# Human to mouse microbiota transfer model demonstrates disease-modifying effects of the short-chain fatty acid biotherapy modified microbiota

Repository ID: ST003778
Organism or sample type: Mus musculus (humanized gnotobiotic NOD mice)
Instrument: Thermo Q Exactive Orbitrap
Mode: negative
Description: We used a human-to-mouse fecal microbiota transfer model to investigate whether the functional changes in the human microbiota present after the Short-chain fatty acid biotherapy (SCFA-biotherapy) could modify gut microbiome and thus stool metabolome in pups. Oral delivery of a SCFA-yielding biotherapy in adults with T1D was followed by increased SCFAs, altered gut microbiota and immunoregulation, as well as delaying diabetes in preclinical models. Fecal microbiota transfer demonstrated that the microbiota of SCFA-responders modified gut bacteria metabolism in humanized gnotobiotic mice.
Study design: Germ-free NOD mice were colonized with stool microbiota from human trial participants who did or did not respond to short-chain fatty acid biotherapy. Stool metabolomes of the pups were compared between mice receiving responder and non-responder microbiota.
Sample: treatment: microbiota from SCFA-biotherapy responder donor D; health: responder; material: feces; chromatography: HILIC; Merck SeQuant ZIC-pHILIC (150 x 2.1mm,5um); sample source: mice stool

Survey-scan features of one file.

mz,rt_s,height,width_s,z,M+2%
263.0772,648,6.9e5,29,-,-
239.0232,648,6.0e5,5,-,-
353.0995,648,5.0e5,18,-,-
362.0623,649,1.5e6,10,-,-
166.0543,649,1.5e6,216,-,-
194.0573,649,1.1e6,15,-,-
217.0354,649,1.1e6,14,-,-
123.9019,649,9.0e5,281,-,-
479.0439,649,6.6e5,6,-,-
132.0452,649,6.2e5,12,-,-
557.1353,649,5.6e5,12,-,-
231.0406,649,5.4e5,14,-,-
147.0318,650,2.5e6,14,-,-
282.0288,650,1.8e6,15,-,-
457.0623,650,1.6e6,11,-,-
185.0567,650,1.3e6,10,-,-
434.0756,650,1.0e6,8,-,-
244.0192,650,9.7e5,16,-,-
207.0850,650,8.3e5,8,-,-
250.0097,650,8.2e5,20,-,-
192.9977,650,7.0e5,12,-,-
259.0454,650,6.5e5,13,-,-
370.1134,651,2.7e6,13,-,-
496.1077,651,2.5e6,11,1,-
187.0610,651,1.3e6,30,-,-
128.0715,651,1.3e6,14,-,-
169.0504,651,1.1e6,15,-,-
200.0565,651,1.0e6,21,-,-
118.0294,651,6.9e5,15,-,-
392.0982,651,6.6e5,13,-,-
293.1141,651,6.1e5,34,-,-
248.0775,651,6.0e5,34,-,-
96.9595,651,5.9e5,10,-,-
157.0134,651,5.7e5,18,-,-
119.0500,651,5.4e5,12,-,-
92.0656,651,4.8e5,35,-,-
329.0476,652,2.0e6,17,-,-
134.0608,652,9.3e5,14,-,-
225.0769,652,6.1e5,13,-,-
201.0402,652,5.7e5,40,-,-
215.1031,652,5.6e5,12,-,-
93.0449,652,1.2e6,15,-,-
476.1208,652,5.6e5,9,-,-
146.0457,653,2.2e6,22,-,-
535.1529,653,1.4e6,10,-,-
171.1024,653,1.2e6,86,-,-
212.9835,653,6.4e5,13,-,-
96.9596,653,6.4e5,5,-,-
288.0709,653,5.4e5,10,-,-
220.0721,653,5.0e5,10,-,-
299.0749,653,4.7e5,16,-,-
250.0387,654,9.2e5,15,-,-
228.0875,654,8.8e5,62,-,-
153.0341,654,7.4e5,10,-,-
323.0776,654,6.9e5,24,-,-
433.0881,654,6.8e5,20,-,-
220.0825,654,6.7e5,74,-,-
395.0187,654,6.0e5,12,-,-
308.0793,654,3.8e5,18,-,-
153.0287,655,1.0e6,13,-,-
350.0713,655,6.9e5,15,-,-
366.1324,655,6.3e5,17,-,-
481.2022,655,5.4e5,7,-,-
351.1558,655,5.0e5,19,-,-
194.0933,655,3.8e5,18,-,-
288.1091,656,1.3e6,32,-,-
227.0409,656,1.2e6,18,-,-
108.0503,656,9.7e5,6,-,-
131.0347,656,9.0e5,25,-,-
227.0367,656,8.8e5,13,-,-
365.0983,656,6.9e5,14,-,-
271.0938,656,5.8e5,12,-,-
292.1404,656,5.2e5,13,-,-
277.2168,656,5.0e5,16,-,-
193.0504,656,4.5e5,16,-,-
165.0660,656,3.3e5,4,-,-
169.0175,657,1.9e6,15,-,-
299.1362,657,1.5e6,23,-,-
261.0616,657,1.1e6,25,-,-
247.0826,657,5.7e5,36,-,-
304.1036,657,5.3e5,27,-,-
248.0174,657,4.6e5,11,-,-
328.0637,657,4.4e5,5,-,-
179.0019,657,4.0e5,6,-,-
111.0450,657,3.6e5,17,-,-
397.1607,658,1.4e6,25,-,-
272.1254,658,7.5e5,24,-,-
285.1091,658,5.0e5,46,-,-
210.0768,658,4.7e5,9,-,-
231.0506,659,2.8e6,21,-,-
268.5606,659,6.2e5,15,-,-
282.2520,659,3.7e5,29,-,-
387.1089,660,5.2e5,20,-,-
237.0978,660,4.9e5,17,-,-
186.0488,660,4.6e5,17,-,-
184.0329,660,4.4e5,11,-,-
310.0179,660,3.9e5,10,-,-
339.1317,660,3.5e5,6,-,-
279.0980,661,1.7e6,16,-,-
175.0246,661,1.1e6,15,-,-
256.0938,661,9.8e5,13,-,-
211.0720,661,5.5e5,20,-,-
144.0300,661,5.0e5,13,-,-
361.1134,661,4.3e5,15,-,-
150.0419,661,3.8e5,12,-,-
216.0511,661,3.2e5,16,-,-
254.1030,661,5.5e5,17,-,-
223.0611,661,4.7e5,15,-,-
196.0608,661,4.6e5,28,-,-
115.0036,661,4.3e5,23,-,-
102.0559,661,4.0e5,13,-,-
140.0494,661,3.9e5,19,-,-
232.0542,661,3.4e5,9,-,-
163.0399,661,3.2e5,21,-,-
307.1044,662,9.2e5,23,-,-
199.0712,662,6.9e5,15,-,-
125.8997,662,6.4e5,172,-,-
325.1151,662,5.7e5,19,-,-
382.1734,662,4.9e5,15,-,-
431.1185,662,3.7e5,43,-,-
126.0195,662,3.6e5,13,-,-
225.0495,662,3.1e5,14,-,-
176.0563,663,1.5e6,21,-,-
410.1313,663,5.6e5,27,-,-
138.0195,663,4.4e5,26,-,-
679.3571,663,3.2e5,10,-,-
214.0719,664,1.7e6,29,-,-
154.0511,664,1.0e6,36,-,-
385.1732,664,6.9e5,18,-,-
275.0770,664,6.5e5,23,-,-
226.0715,664,5.3e5,59,-,-
145.0618,664,4.4e5,25,-,-
130.0508,664,4.2e5,17,-,-
167.0348,664,3.2e5,20,-,-
137.0243,664,3.2e5,18,-,-
201.0768,664,3.0e5,12,-,-
261.1342,665,1.8e6,14,-,-
131.0905,665,1.0e6,19,-,-
282.0563,665,8.6e5,16,-,-
224.0589,665,3.8e5,8,-,-
364.1505,665,3.1e5,16,-,-
203.0560,666,2.4e6,18,-,-
221.0521,666,1.0e6,14,-,-
341.0871,666,9.8e5,29,-,-
336.1079,666,6.5e5,17,-,-
283.1307,666,4.7e5,17,-,-
191.0197,666,4.2e5,13,-,-
515.1535,666,3.4e5,9,-,-
243.0601,667,8.9e5,14,-,-
276.0732,667,6.2e5,18,-,-
197.0818,668,8.2e5,50,-,-
117.0192,668,3.5e5,27,-,-
225.0378,668,2.9e5,15,-,-
181.0593,669,2.1e6,16,-,-
245.1140,669,1.9e6,26,-,-
267.0967,669,1.6e6,26,-,-
305.0873,669,9.6e5,75,-,-
285.0612,669,6.6e5,23,-,-
179.0821,669,5.2e5,18,-,-
250.0719,669,4.7e5,18,-,-
323.1234,669,4.1e5,12,-,-
275.1129,669,3.9e5,18,-,-
455.0964,669,3.7e5,14,-,-
434.1766,669,3.5e5,29,-,-
204.0300,670,1.4e6,16,-,-
157.0506,670,1.4e6,28,-,-
467.1398,670,1.1e6,28,1,-
213.0433,670,7.9e5,14,-,-
447.2096,670,7.8e5,12,-,-
227.1036,670,5.2e5,21,-,-
332.0774,670,5.2e5,21,-,-
189.0770,670,5.1e5,14,-,-
184.0250,670,4.4e5,27,-,-
159.0659,670,3.9e5,16,-,-
513.1383,670,3.2e5,17,-,-
310.1102,670,2.9e5,16,-,-
149.0719,671,2.4e6,16,1,-
197.0125,671,1.2e6,16,-,-
565.1191,671,8.6e5,20,-,-
347.1137,671,7.1e5,29,-,-
259.0705,671,6.1e5,16,-,-
282.5580,671,3.7e5,14,-,-
127.0400,671,3.4e5,57,-,-
292.1041,671,3.1e5,26,-,-
489.3024,671,3.0e5,22,-,-
308.1247,671,3.0e5,26,-,-
260.0770,672,1.2e6,26,-,-
218.0666,672,1.1e6,26,-,-
239.1035,672,8.3e5,19,-,-
446.1776,672,6.6e5,18,-,-
281.1131,672,6.2e5,41,-,-
350.1202,672,5.7e5,35,-,-
360.1773,672,3.1e5,30,-,-
242.0127,672,3.1e5,17,-,-
189.0335,672,3.1e5,16,-,-
309.1067,672,2.1e6,17,-,-
265.0933,672,5.2e5,36,-,-
325.0982,672,3.6e5,18,-,-
207.0295,672,3.3e5,22,-,-
243.0713,672,3.2e5,16,-,-
